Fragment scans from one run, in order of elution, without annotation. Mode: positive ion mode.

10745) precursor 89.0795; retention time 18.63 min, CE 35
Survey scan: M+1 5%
M/Z	63.9490	70.0658	72.0450	72.0815	89.0796
rel. int.	6	45	44	48	100

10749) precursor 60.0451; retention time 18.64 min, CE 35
M/Z	59.0611	60.0451	60.0564	60.0581	60.0645	60.0815
rel. int.	100	8	7	1	3	1

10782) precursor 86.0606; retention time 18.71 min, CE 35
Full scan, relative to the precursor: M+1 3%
M/Z	62.9087	65.0320	65.0539	65.0975	68.0251	69.0341	86.0606
rel. int.	8	9	10	8	14	14	100

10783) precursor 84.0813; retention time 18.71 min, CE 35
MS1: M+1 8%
M/Z	56.0503	64.9355	64.9786	68.0250	84.0814
rel. int.	12	3	3	5	100

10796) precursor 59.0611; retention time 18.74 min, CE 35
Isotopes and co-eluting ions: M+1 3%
M/Z	58.0659	59.0611
rel. int.	1	100

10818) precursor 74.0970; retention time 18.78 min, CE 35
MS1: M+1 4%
M/Z	50.6333	52.2767	53.3817	56.0502	58.2831	58.9398	60.4303	60.4726	60.5235	63.6795	65.2601	65.3390	67.9776	69.5409	74.0971
rel. int.	2	2	2	4	2	2	2	2	2	2	2	2	2	2	100

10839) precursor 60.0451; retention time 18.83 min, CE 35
M/Z	59.0349	59.0611	59.0867	60.0451	60.0564	60.0581	60.0645	60.0815
rel. int.	1	100	1	9	8	1	4	2

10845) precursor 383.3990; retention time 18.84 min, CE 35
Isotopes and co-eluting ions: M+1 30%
M/Z	105.9808	149.9904	193.1335	296.3226
rel. int.	27	25	100	31

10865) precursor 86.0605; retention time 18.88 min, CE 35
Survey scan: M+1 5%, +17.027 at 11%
M/Z	68.0503	69.0343	70.0660	77.9464	86.0606
rel. int.	16	21	13	10	100

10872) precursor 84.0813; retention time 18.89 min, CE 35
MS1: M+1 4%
M/Z	56.0502	57.0409	68.0250	68.0501	84.0814
rel. int.	16	4	5	4	100

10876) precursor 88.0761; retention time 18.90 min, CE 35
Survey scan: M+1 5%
M/Z	70.0658	72.0451	88.0762
rel. int.	7	2	100

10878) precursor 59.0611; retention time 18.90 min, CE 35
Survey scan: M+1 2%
M/Z	58.0658	59.0351	59.0611
rel. int.	1	1	100

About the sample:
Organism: Bacteroides thetaiotaomicron
Mass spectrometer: Thermo Q-Exactive HF
Study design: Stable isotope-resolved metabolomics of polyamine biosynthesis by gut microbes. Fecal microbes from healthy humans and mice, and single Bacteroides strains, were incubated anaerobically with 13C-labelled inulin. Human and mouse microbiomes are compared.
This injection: strain: ATCC 29148; time: 24 h; treatment: 13C-labelled inulin tracer; method: HILIC-HRMS; material: microbial cells
Title: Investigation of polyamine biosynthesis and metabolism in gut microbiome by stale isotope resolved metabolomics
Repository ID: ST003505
